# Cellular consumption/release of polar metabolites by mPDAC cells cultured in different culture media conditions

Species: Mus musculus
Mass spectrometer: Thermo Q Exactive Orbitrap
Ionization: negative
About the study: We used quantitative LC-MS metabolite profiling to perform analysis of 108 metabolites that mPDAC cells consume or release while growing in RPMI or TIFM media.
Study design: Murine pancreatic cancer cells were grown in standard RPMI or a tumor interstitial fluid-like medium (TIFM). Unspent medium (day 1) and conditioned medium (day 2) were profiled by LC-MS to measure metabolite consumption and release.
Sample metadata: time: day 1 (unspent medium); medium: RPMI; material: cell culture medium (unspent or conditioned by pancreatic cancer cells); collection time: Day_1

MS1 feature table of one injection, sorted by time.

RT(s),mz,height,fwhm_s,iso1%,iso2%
445,326.911,3.2e4,16,-,-
445,126.020,3.2e4,11,-,-
445,220.962,3.1e4,14,-,-
445,499.153,2.7e4,7,-,-
445,114.020,2.7e4,29,-,-
445,320.014,2.6e4,6,-,-
445,296.943,2.4e4,14,-,-
445,107.017,2.1e4,24,-,-
445,108.007,2.1e4,22,-,-
445,256.929,2.0e4,19,-,-
447,136.041,7.9e4,22,-,-
447,151.064,5.7e4,8,-,-
447,176.004,4.1e4,11,-,-
447,351.863,3.6e4,52,-,-
447,118.967,3.2e4,22,-,-
447,317.998,2.9e4,7,-,-
447,179.078,2.1e4,7,-,-
448,274.882,6.0e4,75,-,-
448,332.862,3.6e4,35,-,-
448,94.978,3.3e4,14,-,-
448,266.080,1.8e4,6,-,-
449,273.885,1.2e5,73,-,-
449,119.036,2.9e4,13,-,-
449,189.042,2.6e4,11,-,-
449,335.083,2.0e4,8,-,-
450,254.884,1.4e5,41,-,-
450,298.959,9.4e4,10,-,-
450,362.061,4.5e4,13,-,-
450,290.896,4.2e4,34,-,-
450,115.004,3.3e4,13,-,-
450,179.086,2.6e4,10,-,-
450,275.937,2.1e4,47,-,-
450,116.026,2.0e4,49,-,-
451,173.083,5.4e4,14,-,-
451,161.068,5.4e4,12,-,-
451,127.949,4.4e4,8,-,-
451,182.058,3.1e4,10,-,-
451,252.094,2.9e4,14,-,-
451,102.020,2.4e4,14,-,-
453,350.863,1.1e5,71,-,-
453,336.901,9.5e4,42,-,-
453,159.560,4.1e4,4,-,-
453,137.941,3.3e4,19,-,-
453,335.090,2.0e4,8,-,-
454,259.078,9.8e4,12,-,-
454,433.044,4.3e4,10,-,-
454,335.905,3.2e4,19,-,-
454,485.137,3.1e4,35,-,-
454,346.959,3.1e4,13,-,-
454,215.069,3.0e4,13,-,-
454,316.121,1.9e4,10,-,-
455,172.993,1.1e5,8,-,-
455,373.006,9.0e4,13,-,-
455,263.146,7.8e4,13,-,-
455,365.990,2.4e4,8,-,-
455,420.858,2.0e4,30,-,-
456,199.039,2.1e5,12,8,-
456,298.916,8.5e4,32,-,-
456,75.009,3.9e4,35,-,-
456,159.555,2.7e4,8,-,-
456,292.036,2.3e4,18,-,-
457,162.961,3.6e4,37,-,-
457,368.017,3.5e4,17,-,-
457,126.906,2.6e4,8,-,-
457,270.113,2.5e4,12,-,-
457,139.977,2.0e4,34,-,-
459,166.027,1.6e5,11,-,-
459,277.966,6.7e4,35,-,-
459,336.010,4.8e4,11,-,-
459,291.038,3.3e4,14,-,-
459,339.994,2.2e4,12,-,-
459,376.894,2.1e4,37,-,-
459,199.956,2.0e4,35,-,-
460,313.933,1.5e5,35,-,-
460,217.110,7.3e4,12,-,-
460,241.106,5.4e4,13,-,-
460,91.041,3.3e4,35,-,-
460,424.049,3.2e4,7,-,-
460,638.220,3.2e4,20,-,-
460,94.990,2.4e4,11,-,-
460,116.085,2.0e4,14,-,-
460,100.934,1.9e4,11,-,-
461,162.044,1.1e5,11,-,-
461,237.952,5.7e4,25,-,-
461,159.067,3.9e4,32,-,-
461,115.004,3.4e4,12,-,-
461,145.057,2.4e4,11,-,-
461,79.157,1.9e4,11,-,-
461,127.077,1.9e4,10,-,-
462,117.070,3.7e4,10,-,-
462,339.107,2.4e4,12,-,-
463,236.955,7.1e4,37,-,-
463,249.105,5.2e4,12,-,-
463,86.000,5.0e4,7,-,-
463,197.960,3.5e4,47,-,-
463,208.061,3.3e4,13,-,-
463,90.972,2.5e4,24,-,-
463,250.038,1.8e4,31,-,-
465,186.079,7.3e4,16,-,-
465,212.061,4.6e4,13,-,-
465,458.063,3.7e4,14,-,-
465,298.093,3.6e4,12,-,-
465,220.938,3.3e4,7,-,-
465,215.999,2.5e4,12,-,-
465,380.085,2.0e4,11,-,-
465,360.891,1.9e4,26,-,-
465,423.932,1.9e4,22,-,-
465,127.898,1.8e4,29,-,-
466,172.951,2.8e4,17,-,-
466,865.165,2.3e4,8,-,-
466,215.058,2.1e4,31,-,-
467,370.871,4.8e4,12,-,-
467,206.952,2.6e4,34,-,-
467,337.901,2.5e4,18,-,-
467,334.157,1.9e4,8,-,-
467,159.499,1.8e4,36,-,-
468,528.055,5.6e4,13,33,-
468,184.969,3.9e4,35,-,-
468,160.951,2.5e4,31,-,-
468,255.883,2.5e4,68,-,-
468,423.071,2.4e4,11,-,-
468,145.985,2.4e4,32,-,-
468,156.945,2.4e4,37,-,-
468,284.270,2.1e4,19,-,-
468,253.885,2.0e4,31,-,-
469,208.936,2.0e5,38,-,-
469,151.027,6.7e4,13,-,-
469,234.923,6.4e4,31,-,-
469,101.025,5.4e4,18,-,-
469,122.968,5.4e4,36,-,-
469,347.025,4.4e4,11,-,-
469,286.914,4.4e4,36,-,-
469,156.044,3.0e4,12,-,-
469,424.092,2.9e4,7,-,-
469,134.974,2.8e4,31,-,-
469,167.059,2.7e4,31,-,-
469,91.023,2.5e4,14,-,-
469,314.933,2.3e4,37,-,-
469,662.402,2.2e4,25,-,-
469,256.881,2.0e4,11,-,-
469,343.066,1.9e4,8,-,-
471,252.886,1.5e5,44,-,-
471,411.093,1.2e5,40,19,-
471,210.933,9.5e4,32,-,-
471,292.893,7.3e4,17,-,-
471,414.879,3.7e4,14,-,-
471,330.864,3.3e4,19,-,-
471,209.936,2.6e4,16,-,-
471,200.097,2.4e4,15,-,-
471,113.025,2.1e4,10,-,-
471,289.108,1.9e4,12,-,-
472,311.904,5.9e4,18,-,-
472,325.187,5.3e4,50,-,-
472,312.901,3.6e4,30,-,-
472,94.972,3.2e4,10,-,-
472,233.976,2.8e4,37,-,-
472,94.973,2.7e4,12,-,-
472,293.893,2.7e4,6,-,-
472,335.084,2.2e4,8,-,-
472,288.911,2.2e4,30,-,-
472,368.874,2.0e4,35,-,-
473,198.956,1.3e5,42,-,-
473,233.926,8.8e4,31,-,-
473,188.941,7.9e4,39,-,-
473,258.923,6.6e4,42,-,-
473,228.933,5.2e4,32,-,-
473,358.883,3.1e4,31,-,-
473,339.202,2.6e4,13,-,-
473,94.990,2.1e4,20,-,-
473,294.906,2.1e4,34,-,-
473,406.905,2.0e4,31,-,-
473,299.915,1.8e4,31,-,-
474,320.898,3.9e4,35,-,-
474,120.050,3.4e4,11,-,-
474,297.919,2.6e4,29,-,-
475,276.934,8.2e4,49,-,-
475,247.120,4.7e4,14,-,-
475,172.951,3.2e4,15,-,-
475,191.021,3.0e4,32,-,-
475,155.948,2.8e4,32,-,-
475,398.876,2.8e4,17,-,-
475,116.036,2.6e4,12,-,-
475,185.966,2.4e4,32,-,-
475,361.066,2.1e4,8,-,-
476,355.069,5.7e4,10,-,-
476,114.052,3.1e4,6,-,-
476,261.136,2.3e4,7,-,-
476,144.031,1.9e4,8,-,-
476,175.956,1.8e4,18,-,-
478,288.023,1.6e5,11,-,-
478,293.040,6.1e4,10,-,-
478,156.007,2.3e4,13,-,-
479,166.959,6.3e4,35,-,-
479,164.037,3.1e4,8,-,-
479,142.918,3.1e4,33,-,-
479,210.046,2.8e4,6,-,-
480,416.009,1.2e5,7,-,-
480,276.013,5.3e4,9,-,-
480,136.052,3.6e4,4,-,-
480,415.013,3.2e4,6,-,-
